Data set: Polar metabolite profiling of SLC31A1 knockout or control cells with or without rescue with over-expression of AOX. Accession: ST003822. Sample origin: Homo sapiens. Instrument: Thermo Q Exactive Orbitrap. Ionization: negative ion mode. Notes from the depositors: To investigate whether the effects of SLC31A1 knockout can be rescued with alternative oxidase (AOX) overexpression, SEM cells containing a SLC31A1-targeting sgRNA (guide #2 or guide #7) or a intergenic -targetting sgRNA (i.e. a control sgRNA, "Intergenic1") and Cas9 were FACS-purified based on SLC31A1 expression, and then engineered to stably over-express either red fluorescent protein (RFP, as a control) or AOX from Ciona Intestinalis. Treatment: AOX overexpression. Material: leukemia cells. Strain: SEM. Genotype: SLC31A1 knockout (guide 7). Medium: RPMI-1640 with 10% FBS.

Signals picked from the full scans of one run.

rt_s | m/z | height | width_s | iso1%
508 | 118.051 | 6.5e5 | 13 | -
508 | 353.071 | 3.8e5 | 13 | 21
508 | 329.073 | 2.6e5 | 11 | -
508 | 212.003 | 2.2e5 | 24 | -
508 | 145.001 | 1.6e5 | 7 | -
508 | 111.020 | 1.6e5 | 9 | -
508 | 222.999 | 1.5e5 | 4 | -
508 | 317.051 | 1.3e5 | 16 | -
508 | 345.067 | 1.2e5 | 12 | -
508 | 368.090 | 9.7e4 | 15 | -
508 | 359.062 | 8.9e4 | 4 | -
508 | 500.127 | 8.3e4 | 4 | -
508 | 421.100 | 8.1e4 | 4 | -
508 | 469.101 | 7.9e4 | 4 | -
509 | 369.086 | 3.9e5 | 9 | -
509 | 269.014 | 2.0e5 | 16 | -
509 | 338.063 | 5.6e5 | 14 | -
509 | 199.991 | 2.4e5 | 22 | -
509 | 123.061 | 2.3e5 | 13 | -
509 | 373.045 | 2.2e5 | 8 | 9
509 | 221.067 | 1.9e5 | 4 | -
509 | 120.999 | 1.9e5 | 27 | -
509 | 145.033 | 1.6e5 | 10 | -
509 | 451.023 | 1.5e5 | 4 | -
509 | 382.067 | 1.4e5 | 4 | -
509 | 237.125 | 1.2e5 | 17 | -
509 | 138.023 | 1.1e5 | 12 | -
509 | 365.072 | 1.1e5 | 12 | -
509 | 451.092 | 1.1e5 | 4 | -
509 | 236.050 | 9.0e4 | 4 | -
509 | 241.218 | 8.2e4 | 4 | -
509 | 294.055 | 8.2e4 | 6 | -
509 | 371.064 | 7.5e4 | 4 | -
509 | 428.030 | 7.4e4 | 4 | -
510 | 331.088 | 3.7e5 | 10 | -
510 | 395.046 | 8.9e4 | 15 | -
511 | 144.968 | 4.5e5 | 7 | -
511 | 193.036 | 3.4e5 | 16 | -
511 | 95.980 | 2.4e5 | 28 | -
511 | 221.031 | 2.3e5 | 7 | -
